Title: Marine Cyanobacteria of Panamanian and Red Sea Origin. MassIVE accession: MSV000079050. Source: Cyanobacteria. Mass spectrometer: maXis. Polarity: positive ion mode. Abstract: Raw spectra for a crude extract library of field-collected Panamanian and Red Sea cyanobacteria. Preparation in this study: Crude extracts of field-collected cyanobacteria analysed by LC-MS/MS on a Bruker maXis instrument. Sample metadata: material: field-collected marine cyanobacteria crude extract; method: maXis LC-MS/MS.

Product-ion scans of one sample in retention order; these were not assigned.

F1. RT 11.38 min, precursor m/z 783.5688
Mass | 301.1398 | 391.2822 | 392.2864 | 393.2973 | 394.2986 | 413.2668 | 414.2697 | 415.2737
intensity | 121 | 591 | 195 | 555 | 168 | 999 | 311 | 78

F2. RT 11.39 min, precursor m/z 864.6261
Mass | 362.2277 | 413.2652 | 472.3383 | 474.3557 | 475.3592 | 476.3625 | 477.3192 | 478.3217
intensity | 45 | 89 | 48 | 999 | 434 | 101 | 552 | 90

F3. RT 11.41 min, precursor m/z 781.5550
Mass | 301.1409 | 391.2828 | 392.2854 | 393.2944 | 413.2672 | 414.2710 | 415.2715
intensity | 117 | 838 | 226 | 65 | 999 | 283 | 54

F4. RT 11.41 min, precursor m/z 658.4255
Mass | 200.1421 | 228.1377 | 229.1413 | 246.1496 | 274.1438 | 275.1490 | 292.1545 | 293.1557 | 310.1640 | 314.1348 | 373.2009 | 374.1581 | 426.2629 | 486.2814 | 487.2899 | 493.3975 | 538.3882 | 546.3085 | 598.4059 | 599.4127 | 600.4225 | 658.4297
intensity | 34 | 93 | 35 | 179 | 144 | 36 | 126 | 51 | 37 | 43 | 37 | 44 | 67 | 99 | 57 | 35 | 40 | 90 | 107 | 47 | 33 | 999

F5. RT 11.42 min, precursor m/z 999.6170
Mass | 201.0341 | 319.1036 | 347.0970 | 363.0932 | 533.2083 | 591.2252 | 605.2234 | 607.3979 | 645.2772 | 686.3613 | 715.3654 | 730.3934 | 744.3876 | 757.3972 | 758.4193 | 827.5049 | 858.5071 | 869.5084 | 883.5092 | 983.6351 | 997.6028 | 999.6219
intensity | 104 | 114 | 166 | 98 | 99 | 98 | 108 | 107 | 99 | 104 | 88 | 134 | 146 | 140 | 94 | 143 | 110 | 159 | 154 | 144 | 111 | 999

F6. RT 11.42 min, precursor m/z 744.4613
Mass | 184.0751 | 254.1575 | 272.1629 | 282.1496 | 290.1723 | 292.1567 | 300.1535 | 318.1700 | 337.1854 | 379.2130 | 491.3409 | 512.2964 | 564.3937 | 573.3292 | 625.4360 | 684.4460 | 685.4724 | 686.4845 | 740.6358 | 741.6265 | 742.5593 | 744.4630
intensity | 187 | 109 | 78 | 70 | 59 | 80 | 105 | 250 | 109 | 109 | 101 | 87 | 63 | 59 | 111 | 76 | 151 | 70 | 144 | 81 | 86 | 999

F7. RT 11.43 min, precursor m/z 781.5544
Mass | 301.1426 | 391.2826 | 392.2859 | 393.2913 | 413.2672 | 414.2697
intensity | 122 | 799 | 212 | 46 | 999 | 257

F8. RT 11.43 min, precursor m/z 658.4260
Mass | 201.1263 | 219.1383 | 228.1374 | 246.1486 | 256.1335 | 274.1443 | 275.1450 | 292.1534 | 293.1574 | 310.1632 | 314.1368 | 373.1887 | 374.1564 | 426.2623 | 486.2833 | 487.2840 | 538.3845 | 546.3026 | 547.3057 | 598.4087 | 599.4188 | 658.4291
intensity | 42 | 28 | 113 | 97 | 54 | 110 | 32 | 151 | 38 | 36 | 44 | 28 | 67 | 62 | 132 | 32 | 33 | 44 | 34 | 119 | 33 | 999

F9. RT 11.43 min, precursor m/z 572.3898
Mass | 119.0509 | 174.1304 | 175.1106 | 177.0902 | 193.1190 | 202.1228 | 203.1295 | 220.1326 | 230.1178 | 231.1293 | 248.1276 | 266.1404 | 288.1189 | 348.1439 | 400.2487 | 401.2461 | 460.2729 | 461.2731 | 512.3758 | 513.3763 | 569.4269 | 572.3924
intensity | 26 | 25 | 35 | 27 | 24 | 114 | 47 | 44 | 48 | 27 | 135 | 40 | 50 | 35 | 118 | 45 | 52 | 27 | 38 | 51 | 29 | 999

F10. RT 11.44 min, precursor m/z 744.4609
Mass | 184.0720 | 227.1416 | 254.1530 | 272.1658 | 273.1530 | 282.1467 | 300.1620 | 301.1576 | 318.1720 | 336.1788 | 337.1930 | 491.3492 | 512.2958 | 624.4187 | 626.4673 | 632.3406 | 663.4999 | 684.4475 | 685.4684 | 686.4695 | 740.6243 | 744.4631
intensity | 108 | 74 | 58 | 72 | 90 | 62 | 125 | 61 | 182 | 117 | 57 | 90 | 72 | 85 | 56 | 76 | 99 | 105 | 179 | 66 | 80 | 999

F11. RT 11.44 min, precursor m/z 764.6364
Mass | 144.1075 | 236.1490 | 279.1491 | 311.2868 | 391.1662 | 391.2812 | 392.2854 | 393.2889 | 394.2928 | 449.2431 | 474.3795 | 482.3807 | 500.3923 | 501.3952 | 510.3407 | 528.3587 | 529.3635 | 749.5573 | 760.5983 | 761.5303 | 761.6340 | 764.6377
intensity | 76 | 172 | 128 | 55 | 75 | 884 | 999 | 447 | 53 | 63 | 155 | 111 | 294 | 155 | 84 | 159 | 82 | 83 | 90 | 60 | 52 | 631

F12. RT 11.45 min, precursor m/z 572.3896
Mass | 174.1281 | 175.1094 | 202.1230 | 203.1246 | 220.1342 | 230.1175 | 248.1278 | 249.1305 | 266.1388 | 288.1225 | 289.1220 | 317.1710 | 348.1384 | 349.1440 | 400.2449 | 401.2477 | 460.2669 | 461.2703 | 512.3687 | 513.3752 | 569.4374 | 572.3918
intensity | 25 | 65 | 184 | 20 | 51 | 39 | 179 | 26 | 94 | 99 | 20 | 56 | 53 | 19 | 174 | 47 | 138 | 56 | 75 | 33 | 26 | 999

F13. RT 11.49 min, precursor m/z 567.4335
Mass | 147.1141 | 159.1157 | 174.1304 | 175.1127 | 193.1238 | 202.1227 | 203.1221 | 220.1341 | 221.1189 | 230.1177 | 248.1283 | 249.1304 | 266.1387 | 267.1432 | 288.1140 | 348.1399 | 378.2646 | 379.2637 | 400.2436 | 460.2654 | 512.3742 | 526.2975
intensity | 99 | 78 | 117 | 163 | 91 | 535 | 133 | 216 | 80 | 102 | 939 | 181 | 999 | 143 | 73 | 71 | 328 | 149 | 162 | 119 | 125 | 87

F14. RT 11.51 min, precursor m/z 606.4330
Mass | 149.1017 | 189.1321 | 190.1268 | 192.2426 | 201.1256 | 217.1208 | 218.1254 | 230.1473 | 234.1511 | 235.1317 | 258.1475 | 266.1371 | 276.1593 | 322.1675 | 323.1662 | 336.1806 | 364.1718 | 434.2902 | 591.4982 | 603.4050 | 603.5282 | 606.4347
intensity | 50 | 61 | 62 | 50 | 62 | 183 | 96 | 52 | 66 | 89 | 151 | 100 | 204 | 81 | 83 | 205 | 80 | 84 | 61 | 102 | 56 | 999

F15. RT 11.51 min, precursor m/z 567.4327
Mass | 147.1163 | 157.0995 | 174.1311 | 175.1080 | 193.1236 | 202.1227 | 220.1315 | 221.1081 | 230.1167 | 248.1282 | 249.1335 | 266.1373 | 267.1408 | 268.1511 | 288.1197 | 348.1409 | 378.2626 | 379.2631 | 400.2433 | 460.2672 | 490.3859 | 512.3653
intensity | 102 | 176 | 142 | 360 | 175 | 639 | 114 | 77 | 185 | 906 | 153 | 999 | 159 | 77 | 143 | 132 | 576 | 123 | 209 | 76 | 94 | 126

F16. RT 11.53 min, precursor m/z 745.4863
Mass | 121.1017 | 158.0907 | 184.0731 | 295.1589 | 300.1607 | 318.1688 | 336.1740 | 338.3428 | 379.2225 | 380.2235 | 491.3449 | 512.2979 | 551.3749 | 573.3752 | 625.4650 | 684.4487 | 685.4639 | 686.4720 | 709.3698 | 741.6237 | 742.6150 | 745.4910
intensity | 123 | 120 | 235 | 157 | 119 | 133 | 113 | 139 | 290 | 139 | 250 | 123 | 129 | 110 | 226 | 137 | 188 | 164 | 127 | 202 | 127 | 999

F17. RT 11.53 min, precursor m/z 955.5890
Mass | 215.1574 | 229.1433 | 262.1030 | 301.2164 | 313.2732 | 337.2781 | 339.2865 | 486.3548 | 487.1834 | 487.3570 | 488.3565 | 490.3672 | 491.3294 | 492.3438 | 493.3845 | 573.3824 | 617.5169 | 659.3627 | 701.3650 | 779.5576 | 953.5770 | 955.5945
intensity | 71 | 84 | 59 | 74 | 127 | 72 | 85 | 283 | 55 | 403 | 179 | 63 | 80 | 83 | 69 | 61 | 103 | 96 | 71 | 128 | 73 | 999

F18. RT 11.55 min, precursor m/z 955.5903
Mass | 313.2719 | 339.2892 | 353.2629 | 486.3569 | 487.3587 | 488.3596 | 489.3726 | 489.4294 | 491.3277 | 492.3307 | 493.3373 | 493.3863 | 592.5104 | 617.5101 | 618.5065 | 659.3549 | 660.3559 | 699.3525 | 779.5552 | 780.5627 | 953.6047 | 955.5916
intensity | 91 | 220 | 65 | 307 | 231 | 126 | 95 | 85 | 154 | 98 | 73 | 120 | 63 | 166 | 80 | 78 | 63 | 64 | 63 | 76 | 65 | 999

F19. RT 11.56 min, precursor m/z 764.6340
Mass | 213.0909 | 236.1487 | 237.1527 | 259.0932 | 283.1184 | 313.2716 | 323.1089 | 329.2302 | 388.2419 | 474.3784 | 475.3775 | 482.3826 | 500.3947 | 501.3984 | 502.4159 | 528.3549 | 703.4354 | 704.4387 | 705.4503 | 760.5041 | 762.6450 | 764.6389
intensity | 111 | 281 | 130 | 93 | 296 | 165 | 106 | 170 | 110 | 169 | 118 | 198 | 737 | 227 | 147 | 97 | 203 | 100 | 132 | 126 | 108 | 999

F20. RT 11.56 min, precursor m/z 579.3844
Mass | 197.0912 | 208.0939 | 311.2872 | 312.2996 | 385.2373 | 465.2422 | 479.3870 | 561.3399 | 576.4384 | 576.4810 | 577.2792 | 577.3687 | 577.4790 | 579.3829
intensity | 55 | 43 | 49 | 71 | 64 | 51 | 49 | 66 | 52 | 66 | 66 | 316 | 127 | 999

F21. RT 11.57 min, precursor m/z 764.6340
Mass | 236.1517 | 237.1147 | 237.1494 | 265.1080 | 283.1182 | 305.1035 | 323.1158 | 388.2443 | 456.3724 | 474.3772 | 482.3843 | 500.3968 | 501.3990 | 502.4104 | 528.3513 | 703.4409 | 705.4474 | 748.5728 | 760.4899 | 760.5724 | 761.5927 | 764.6357
intensity | 539 | 143 | 158 | 114 | 209 | 201 | 171 | 90 | 104 | 390 | 264 | 727 | 238 | 205 | 89 | 96 | 93 | 84 | 93 | 119 | 98 | 999

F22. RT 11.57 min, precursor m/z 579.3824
Mass | 207.0636 | 208.1317 | 225.0829 | 286.1883 | 310.2069 | 311.2997 | 312.3123 | 406.2504 | 411.1977 | 465.2458 | 467.2561 | 559.4804 | 576.4673 | 577.3684 | 577.5015 | 579.3837
intensity | 74 | 88 | 59 | 73 | 76 | 78 | 56 | 117 | 87 | 78 | 115 | 82 | 86 | 383 | 104 | 999

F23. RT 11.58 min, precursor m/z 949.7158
Mass | 125.0933 | 183.1359 | 297.1862 | 313.2707 | 314.2875 | 353.2634 | 374.2265 | 375.2380 | 436.0959 | 486.3560 | 487.3583 | 488.3610 | 491.3295 | 591.4960 | 609.5057 | 610.4976 | 699.3535 | 887.5836 | 945.5811 | 946.5936 | 947.5544 | 947.6116
intensity | 70 | 56 | 64 | 66 | 55 | 101 | 94 | 62 | 70 | 999 | 493 | 185 | 87 | 97 | 125 | 55 | 72 | 110 | 122 | 59 | 73 | 65

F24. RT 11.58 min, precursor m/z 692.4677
Mass | 151.0617 | 153.0994 | 209.0806 | 228.0850 | 250.0826 | 278.1373 | 284.1482 | 290.0367 | 300.1142 | 340.2075 | 367.1320 | 386.2895 | 390.2642 | 450.2737 | 458.3899 | 520.3196 | 605.8264 | 632.4545 | 633.4550 | 689.4902 | 690.5192 | 692.4685
intensity | 221 | 70 | 68 | 61 | 73 | 88 | 60 | 73 | 62 | 73 | 80 | 60 | 127 | 208 | 81 | 61 | 72 | 106 | 79 | 234 | 154 | 999

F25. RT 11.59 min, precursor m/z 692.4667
Mass | 150.0753 | 151.0630 | 211.0610 | 228.0837 | 267.1219 | 325.0875 | 386.2087 | 390.2633 | 396.2709 | 424.0364 | 450.2869 | 451.2810 | 520.3205 | 580.3469 | 610.4599 | 630.4432 | 632.4497 | 633.4491 | 688.4646 | 689.5150 | 690.5267 | 692.4688
intensity | 95 | 382 | 78 | 66 | 68 | 96 | 95 | 79 | 71 | 62 | 220 | 65 | 215 | 114 | 87 | 71 | 362 | 75 | 69 | 197 | 89 | 999

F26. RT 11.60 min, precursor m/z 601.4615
Mass | 172.1198 | 173.1572 | 189.1288 | 190.1225 | 214.1665 | 217.1217 | 258.1542 | 272.1941 | 276.1646 | 279.1343 | 312.1639 | 336.1812 | 439.3307 | 448.2961 | 494.3104 | 598.4357 | 598.4816 | 599.3589 | 599.4095 | 601.4640
intensity | 71 | 98 | 67 | 112 | 77 | 105 | 76 | 83 | 156 | 56 | 55 | 77 | 50 | 66 | 57 | 78 | 87 | 110 | 125 | 999

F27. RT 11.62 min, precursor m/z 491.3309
Mass | 196.1027 | 379.2115 | 435.2381 | 436.2450 | 445.3650 | 463.3551 | 473.3896 | 482.2828 | 489.3558 | 489.3901 | 489.4591 | 491.3335
intensity | 75 | 131 | 49 | 88 | 52 | 83 | 73 | 71 | 46 | 112 | 45 | 999

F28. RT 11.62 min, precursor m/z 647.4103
Mass | 136.1257 | 155.0717 | 163.0754 | 175.1096 | 199.0632 | 218.1407 | 235.1342 | 236.1457 | 263.1302 | 264.1326 | 281.1361 | 282.1433 | 299.1519 | 363.2019 | 463.3037 | 475.2666 | 535.2742 | 587.3942 | 644.4355 | 645.4521 | 645.4890 | 647.4144
intensity | 78 | 98 | 98 | 67 | 89 | 78 | 375 | 64 | 258 | 94 | 207 | 72 | 124 | 131 | 90 | 71 | 96 | 102 | 86 | 135 | 268 | 999

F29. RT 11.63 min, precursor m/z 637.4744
Mass | 223.1414 | 224.1475 | 269.1481 | 311.1623 | 353.2020 | 381.2749 | 423.2823 | 424.2863 | 441.2984 | 465.3309 | 473.2290 | 488.2471 | 517.2529 | 553.4307 | 561.2806 | 562.2892 | 563.3038 | 577.4579 | 578.4574 | 634.4678 | 635.3225 | 637.4777
intensity | 95 | 91 | 304 | 120 | 100 | 199 | 185 | 108 | 110 | 87 | 79 | 100 | 81 | 85 | 377 | 128 | 172 | 452 | 216 | 101 | 999 | 237

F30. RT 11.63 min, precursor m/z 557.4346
Mass | 221.0401 | 237.1124 | 255.1183 | 277.1052 | 298.1605 | 313.1243 | 367.2432 | 369.1923 | 371.2075 | 554.3461 | 555.3788 | 555.8541 | 557.4392
intensity | 68 | 101 | 48 | 47 | 43 | 45 | 49 | 33 | 75 | 45 | 193 | 77 | 999

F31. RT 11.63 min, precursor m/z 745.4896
Mass | 184.0790 | 273.1472 | 278.1729 | 300.1581 | 301.1639 | 318.1710 | 380.3121 | 381.3116 | 399.2236 | 421.2311 | 439.3910 | 474.3760 | 491.3418 | 511.3275 | 551.3693 | 602.4040 | 663.4919 | 685.4744 | 686.4829 | 741.6116 | 742.6265 | 745.4937
intensity | 130 | 135 | 107 | 180 | 104 | 161 | 146 | 111 | 93 | 106 | 115 | 146 | 110 | 130 | 134 | 110 | 127 | 254 | 216 | 137 | 146 | 999

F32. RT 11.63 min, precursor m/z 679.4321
Mass | 189.0882 | 194.0915 | 207.0970 | 219.0639 | 233.0802 | 261.0774 | 279.0884 | 281.0958 | 309.0869 | 355.0866 | 405.1277 | 477.3101 | 478.3271 | 506.2727 | 561.3398 | 577.4521 | 617.4007 | 618.4033 | 676.4510 | 677.4260 | 677.4910 | 679.4354
intensity | 58 | 58 | 70 | 74 | 64 | 61 | 134 | 58 | 65 | 54 | 184 | 83 | 59 | 60 | 101 | 47 | 105 | 49 | 71 | 999 | 542 | 279

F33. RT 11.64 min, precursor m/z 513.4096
Mass | 123.1145 | 239.2386 | 256.2315 | 495.3942 | 511.3618 | 513.4116
intensity | 11 | 12 | 14 | 13 | 130 | 999

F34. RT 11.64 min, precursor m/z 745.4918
Mass | 184.0747 | 254.1499 | 272.1651 | 277.1606 | 278.1527 | 295.1648 | 337.1729 | 380.3150 | 381.3068 | 491.3469 | 492.3508 | 551.3680 | 552.3718 | 574.3399 | 633.3760 | 663.4901 | 685.4734 | 686.4988 | 741.6143 | 742.6125 | 743.6190 | 745.4951
intensity | 188 | 72 | 69 | 71 | 74 | 179 | 69 | 82 | 76 | 123 | 74 | 158 | 82 | 76 | 70 | 99 | 185 | 99 | 185 | 206 | 79 | 999

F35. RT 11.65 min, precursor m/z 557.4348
Mass | 91.8872 | 179.0253 | 237.1132 | 254.0717 | 255.1242 | 313.1272 | 461.4047 | 481.3235 | 523.2980 | 555.3887 | 557.4413
intensity | 61 | 61 | 50 | 45 | 82 | 64 | 40 | 38 | 46 | 231 | 999

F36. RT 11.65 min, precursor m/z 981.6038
Mass | 146.1195 | 299.1402 | 401.2328 | 659.3546 | 685.1182 | 700.3560 | 977.5575 | 978.3884 | 978.5875 | 979.5874 | 981.6111
intensity | 65 | 97 | 97 | 57 | 82 | 57 | 108 | 72 | 57 | 559 | 999

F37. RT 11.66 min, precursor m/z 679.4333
Mass | 171.0672 | 195.0984 | 207.1008 | 233.0825 | 237.0709 | 239.0886 | 279.0836 | 293.2002 | 297.0953 | 309.0858 | 355.0972 | 393.1471 | 405.1254 | 477.3242 | 505.2815 | 561.3342 | 565.2969 | 617.3940 | 618.4066 | 677.4233 | 677.4900 | 679.4352
intensity | 65 | 63 | 78 | 92 | 62 | 87 | 106 | 60 | 99 | 88 | 90 | 75 | 60 | 66 | 116 | 62 | 80 | 90 | 108 | 999 | 492 | 343

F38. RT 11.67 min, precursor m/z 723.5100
Mass | 186.1398 | 231.1476 | 380.2357 | 380.3119 | 405.7876 | 407.3011 | 439.2501 | 460.3983 | 461.4041 | 462.3994 | 474.3831 | 491.3293 | 504.3647 | 610.3831 | 663.4958 | 663.5780 | 664.4960 | 720.4662 | 720.6116 | 721.4491 | 721.5219 | 721.6152
intensity | 81 | 85 | 115 | 86 | 83 | 127 | 110 | 215 | 106 | 102 | 88 | 100 | 88 | 81 | 265 | 86 | 239 | 83 | 109 | 123 | 999 | 105

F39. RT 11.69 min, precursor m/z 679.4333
Mass | 193.0857 | 195.0997 | 205.0881 | 219.0651 | 233.0805 | 239.0911 | 243.0694 | 257.0987 | 261.0760 | 279.0887 | 280.0856 | 309.0901 | 405.1309 | 449.2160 | 505.2770 | 507.2994 | 617.4048 | 675.4879 | 676.4722 | 677.4226 | 677.4953 | 679.4380
intensity | 58 | 58 | 63 | 65 | 64 | 87 | 43 | 58 | 112 | 141 | 103 | 65 | 56 | 52 | 80 | 55 | 143 | 55 | 58 | 999 | 470 | 492

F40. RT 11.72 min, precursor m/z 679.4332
Mass | 195.1012 | 205.0852 | 207.1038 | 215.0698 | 233.0826 | 237.0803 | 239.0939 | 261.0778 | 279.0870 | 280.0880 | 305.1646 | 309.0918 | 313.1658 | 355.0941 | 405.1278 | 477.3167 | 505.2743 | 617.4061 | 618.4095 | 677.4266 | 677.4920 | 679.4386
intensity | 92 | 92 | 102 | 111 | 70 | 126 | 279 | 71 | 235 | 72 | 68 | 108 | 71 | 88 | 135 | 78 | 66 | 177 | 82 | 999 | 839 | 814

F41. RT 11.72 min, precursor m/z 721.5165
Mass | 95.0822 | 136.0481 | 184.0735 | 357.2462 | 379.2215 | 413.1078 | 439.2585 | 460.4008 | 461.4115 | 474.3780 | 477.2045 | 550.8633 | 659.4330 | 660.4595 | 663.4895 | 664.5038 | 686.4766 | 717.5876 | 718.4600 | 718.5485 | 719.4641 | 721.5195
intensity | 48 | 50 | 71 | 56 | 129 | 66 | 53 | 62 | 70 | 49 | 53 | 56 | 50 | 56 | 115 | 50 | 56 | 60 | 62 | 56 | 211 | 999

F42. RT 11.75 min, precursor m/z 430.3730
Mass | 105.0739 | 121.0690 | 143.0810 | 143.1000 | 149.0963 | 158.1111 | 159.1165 | 163.1467 | 166.0991 | 171.1122 | 175.1158 | 201.1217 | 225.1648 | 243.1771 | 393.3430 | 411.3613 | 427.2867 | 427.3192 | 427.3651 | 428.2166 | 428.3679 | 430.3754
intensity | 142 | 112 | 266 | 139 | 115 | 134 | 112 | 188 | 147 | 120 | 176 | 132 | 110 | 139 | 169 | 139 | 108 | 176 | 557 | 142 | 176 | 999

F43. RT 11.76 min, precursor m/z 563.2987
Mass | 194.1181 | 300.2889 | 433.2178 | 434.2466 | 435.2557 | 447.2204 | 448.2253 | 448.2574 | 461.2366 | 462.2882 | 507.2724 | 508.2715 | 517.2518 | 532.2472 | 534.2712 | 535.2690 | 535.3016 | 536.2981 | 548.2765 | 561.2985 | 561.3994 | 563.3016
intensity | 28 | 22 | 43 | 53 | 86 | 44 | 38 | 32 | 27 | 21 | 26 | 25 | 32 | 25 | 25 | 153 | 150 | 75 | 22 | 31 | 44 | 999

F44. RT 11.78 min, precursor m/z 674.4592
Mass | 191.0684 | 205.0842 | 209.0777 | 233.0770 | 235.0946 | 237.0742 | 239.0902 | 246.1471 | 251.0866 | 261.0794 | 279.0874 | 447.2643 | 505.2826 | 562.3297 | 611.4654 | 617.4037 | 618.3976 | 656.5728 | 671.4780 | 672.4451 | 672.5278 | 674.4571
intensity | 256 | 205 | 426 | 317 | 202 | 909 | 720 | 199 | 263 | 388 | 807 | 234 | 317 | 221 | 343 | 397 | 304 | 259 | 288 | 503 | 653 | 999

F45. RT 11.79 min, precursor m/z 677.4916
Mass | 186.0837 | 191.0724 | 193.0856 | 194.0924 | 205.0897 | 211.0944 | 219.0613 | 221.0809 | 233.0811 | 237.0747 | 239.0926 | 251.0885 | 255.0887 | 257.0993 | 279.0867 | 289.1480 | 297.0907 | 507.2996 | 619.4187 | 674.4678 | 675.4611 | 677.4962
intensity | 37 | 34 | 81 | 38 | 36 | 38 | 34 | 55 | 43 | 65 | 196 | 46 | 37 | 39 | 38 | 34 | 44 | 38 | 32 | 106 | 75 | 999

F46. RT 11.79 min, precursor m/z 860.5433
Mass | 207.1355 | 239.2331 | 286.1817 | 313.2754 | 314.1791 | 316.1903 | 321.1288 | 322.1457 | 332.1859 | 360.1831 | 372.1820 | 378.1931 | 382.1603 | 418.1826 | 637.4866 | 799.5132 | 800.5260 | 801.5316 | 804.5059 | 842.5010 | 858.5363 | 860.5481
intensity | 64 | 76 | 62 | 85 | 73 | 74 | 94 | 72 | 201 | 155 | 79 | 121 | 85 | 106 | 62 | 65 | 252 | 135 | 85 | 67 | 508 | 999

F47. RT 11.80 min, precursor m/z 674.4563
Mass | 182.0828 | 207.0982 | 233.0788 | 237.0766 | 239.0905 | 279.0847 | 287.1403 | 289.1436 | 291.1837 | 294.1328 | 313.1690 | 340.2483 | 421.2607 | 485.3199 | 502.3193 | 505.2829 | 617.3983 | 655.5021 | 671.4376 | 672.4390 | 672.5340 | 674.4593
intensity | 193 | 179 | 230 | 164 | 239 | 186 | 157 | 190 | 190 | 153 | 175 | 146 | 179 | 146 | 208 | 217 | 292 | 244 | 148 | 412 | 408 | 999

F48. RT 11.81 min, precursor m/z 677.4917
Mass | 193.0862 | 215.0751 | 221.0806 | 233.0781 | 237.0750 | 239.0928 | 240.0908 | 251.0939 | 279.0825 | 335.2186 | 336.2251 | 391.2715 | 507.2914 | 562.3210 | 617.4061 | 618.4062 | 619.4009 | 620.4175 | 674.4592 | 675.4697 | 675.5486 | 677.4974
intensity | 177 | 30 | 64 | 41 | 56 | 259 | 63 | 70 | 64 | 67 | 41 | 39 | 35 | 35 | 52 | 49 | 31 | 37 | 106 | 115 | 42 | 999

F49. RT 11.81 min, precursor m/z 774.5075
Mass | 169.1738 | 231.0997 | 249.1088 | 277.1057 | 278.1203 | 280.2223 | 288.1651 | 295.1195 | 296.1205 | 313.2726 | 334.1643 | 351.1761 | 412.2249 | 490.2324 | 602.3664 | 658.4356 | 662.3989 | 712.4723 | 714.4871 | 715.4995 | 772.4998 | 774.5158
intensity | 90 | 149 | 79 | 208 | 62 | 64 | 94 | 259 | 60 | 80 | 127 | 77 | 77 | 64 | 72 | 62 | 65 | 81 | 76 | 81 | 335 | 999

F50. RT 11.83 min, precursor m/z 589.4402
Mass | 139.0756 | 147.0399 | 149.0593 | 151.0418 | 156.0726 | 167.0692 | 177.0872 | 186.0841 | 193.0506 | 195.0691 | 211.0616 | 213.0761 | 269.1367 | 287.1462 | 309.1334 | 399.2768 | 419.2403 | 479.2615 | 481.2806 | 533.3799 | 587.4183 | 589.4464
intensity | 56 | 35 | 41 | 35 | 35 | 61 | 70 | 37 | 59 | 79 | 55 | 260 | 42 | 80 | 35 | 96 | 38 | 124 | 68 | 41 | 43 | 999

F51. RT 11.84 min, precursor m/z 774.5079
Mass | 213.0885 | 249.1117 | 260.1658 | 277.1053 | 288.1628 | 289.1599 | 295.1191 | 332.1502 | 334.1653 | 351.1852 | 352.1740 | 356.1630 | 602.3652 | 603.3721 | 662.3904 | 712.4767 | 714.4927 | 716.4904 | 717.4536 | 718.4594 | 772.4957 | 774.5110
intensity | 47 | 58 | 48 | 118 | 67 | 49 | 207 | 64 | 155 | 54 | 51 | 56 | 141 | 67 | 59 | 65 | 142 | 63 | 66 | 53 | 210 | 999

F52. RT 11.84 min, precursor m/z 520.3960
Mass | 149.0970 | 163.0402 | 163.1115 | 173.0946 | 181.0484 | 191.1099 | 192.1125 | 195.0589 | 208.1335 | 209.1203 | 232.1344 | 250.1427 | 251.1453 | 260.1298 | 278.1395 | 279.1407 | 282.2749 | 296.1519 | 297.1542 | 311.3010 | 317.1426 | 520.3998
intensity | 84 | 95 | 68 | 31 | 53 | 124 | 38 | 34 | 41 | 69 | 101 | 223 | 52 | 36 | 123 | 47 | 30 | 118 | 41 | 51 | 31 | 999

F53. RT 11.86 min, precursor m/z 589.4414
Mass | 139.0731 | 149.0598 | 156.0746 | 167.0670 | 177.0515 | 185.0822 | 186.0805 | 193.0480 | 195.0657 | 211.0576 | 213.0757 | 229.0723 | 307.1134 | 367.1354 | 368.1406 | 399.2752 | 421.2514 | 422.2729 | 463.3013 | 511.3969 | 533.3771 | 589.4428
intensity | 41 | 83 | 69 | 79 | 87 | 65 | 39 | 52 | 129 | 45 | 312 | 39 | 63 | 38 | 39 | 53 | 46 | 40 | 58 | 48 | 110 | 999

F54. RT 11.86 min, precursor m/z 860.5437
Mass | 321.1340 | 323.1846 | 415.1750 | 416.1769 | 471.2377 | 472.2396 | 527.2993 | 528.3054 | 529.3116 | 637.3032 | 638.3080 | 675.3520 | 676.3572 | 693.3644 | 694.3611 | 695.3624 | 731.4085 | 732.4244 | 749.4246 | 750.4303 | 858.5273 | 860.5472
intensity | 158 | 191 | 999 | 195 | 859 | 204 | 774 | 364 | 183 | 230 | 130 | 150 | 141 | 652 | 261 | 158 | 240 | 193 | 478 | 195 | 528 | 950

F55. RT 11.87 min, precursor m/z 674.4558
Mass | 156.0725 | 171.0651 | 207.1325 | 247.2048 | 276.1242 | 294.1357 | 295.1411 | 296.1379 | 309.1323 | 335.2169 | 349.2244 | 391.2778 | 421.2563 | 422.2477 | 477.3166 | 530.3917 | 611.4727 | 617.4041 | 672.4428 | 672.5056 | 672.5407 | 674.4587
intensity | 78 | 81 | 67 | 78 | 67 | 224 | 109 | 102 | 71 | 242 | 66 | 104 | 192 | 76 | 101 | 63 | 67 | 102 | 78 | 96 | 163 | 999

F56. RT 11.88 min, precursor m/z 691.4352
Mass | 161.0940 | 205.0853 | 206.0862 | 207.0974 | 223.0951 | 233.0817 | 251.0912 | 252.0940 | 269.1041 | 325.1628 | 407.1683 | 459.2643 | 519.2930 | 520.2965 | 579.3114 | 580.3309 | 631.4156 | 632.4232 | 633.4266 | 688.4747 | 689.4771 | 691.4385
intensity | 34 | 243 | 54 | 39 | 71 | 112 | 677 | 81 | 96 | 58 | 58 | 31 | 132 | 76 | 82 | 34 | 147 | 60 | 38 | 102 | 63 | 999

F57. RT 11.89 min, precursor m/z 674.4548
Mass | 169.0480 | 183.0590 | 205.0902 | 230.1081 | 266.1475 | 267.1333 | 270.0986 | 293.1704 | 294.1380 | 295.1355 | 326.1627 | 329.1829 | 335.2170 | 336.2251 | 391.2829 | 421.2521 | 456.3169 | 610.4601 | 670.6306 | 671.6389 | 672.5403 | 674.4575
intensity | 175 | 147 | 186 | 123 | 145 | 145 | 113 | 154 | 172 | 125 | 204 | 116 | 384 | 150 | 320 | 300 | 143 | 138 | 159 | 113 | 241 | 999

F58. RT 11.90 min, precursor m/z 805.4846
Mass | 149.0595 | 163.1136 | 219.1781 | 415.1763 | 416.1812 | 417.1850 | 471.2398 | 472.2430 | 527.2990 | 528.3018 | 563.2272 | 581.2322 | 619.2885 | 637.3007 | 638.3015 | 675.3484 | 676.3535 | 693.3615 | 694.3660 | 731.4153 | 745.4786 | 749.4305
intensity | 277 | 424 | 194 | 999 | 211 | 175 | 729 | 401 | 940 | 268 | 146 | 244 | 216 | 410 | 168 | 216 | 148 | 340 | 220 | 196 | 193 | 255

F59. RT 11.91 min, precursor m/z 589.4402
Mass | 167.0717 | 185.0800 | 193.0457 | 194.0500 | 195.0645 | 199.0936 | 211.0598 | 213.0784 | 220.1332 | 242.0710 | 285.1259 | 294.1334 | 314.2116 | 367.1392 | 398.2623 | 419.2363 | 476.3092 | 479.2595 | 531.3604 | 587.4158 | 587.4622 | 589.4409
intensity | 40 | 30 | 53 | 41 | 34 | 27 | 93 | 30 | 35 | 31 | 41 | 45 | 27 | 32 | 34 | 40 | 29 | 71 | 45 | 35 | 71 | 999

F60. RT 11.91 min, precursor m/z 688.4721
Mass | 159.0816 | 177.0898 | 189.0883 | 205.0858 | 223.0959 | 233.0801 | 251.0910 | 252.0944 | 269.1023 | 270.1051 | 308.1478 | 325.1617 | 326.1667 | 519.2905 | 520.2952 | 571.3984 | 574.3335 | 609.4331 | 631.4175 | 632.4188 | 686.4575 | 688.4736
intensity | 65 | 68 | 94 | 399 | 167 | 291 | 999 | 198 | 263 | 65 | 118 | 270 | 89 | 234 | 141 | 90 | 90 | 69 | 309 | 146 | 155 | 605

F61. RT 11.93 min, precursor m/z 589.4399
Mass | 95.0850 | 127.0359 | 166.1023 | 183.0631 | 193.0504 | 213.0694 | 264.1318 | 335.2194 | 337.1555 | 391.2775 | 397.2558 | 398.2532 | 419.2429 | 421.2568 | 421.3701 | 462.3498 | 463.2964 | 479.2630 | 532.3738 | 586.5118 | 587.4659 | 589.4438
intensity | 26 | 40 | 27 | 26 | 63 | 44 | 27 | 33 | 49 | 25 | 31 | 34 | 46 | 26 | 27 | 26 | 44 | 65 | 31 | 27 | 56 | 999

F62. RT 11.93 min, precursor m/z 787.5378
Mass | 118.1213 | 122.0948 | 124.0860 | 146.1181 | 150.0655 | 209.0889 | 219.1782 | 294.1595 | 306.1418 | 351.2196 | 352.1165 | 480.2585 | 497.3062 | 503.2720 | 509.3788 | 594.4302 | 619.3590 | 675.4020 | 705.5454 | 727.5281 | 728.5232 | 787.5421
intensity | 106 | 116 | 126 | 88 | 88 | 92 | 115 | 86 | 162 | 98 | 137 | 83 | 112 | 116 | 92 | 103 | 75 | 111 | 88 | 187 | 167 | 999

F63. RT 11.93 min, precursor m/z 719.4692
Mass | 221.0815 | 282.3019 | 313.2766 | 380.3210 | 407.2025 | 421.1352 | 460.4019 | 461.4083 | 495.2157 | 508.3425 | 533.2741 | 606.3328 | 607.3461 | 608.3352 | 663.4098 | 715.5270 | 716.5459 | 716.9892 | 717.4385 | 717.4944 | 717.5412 | 719.4706
intensity | 108 | 82 | 67 | 77 | 78 | 58 | 232 | 90 | 75 | 81 | 121 | 64 | 354 | 115 | 60 | 185 | 170 | 60 | 103 | 156 | 126 | 999
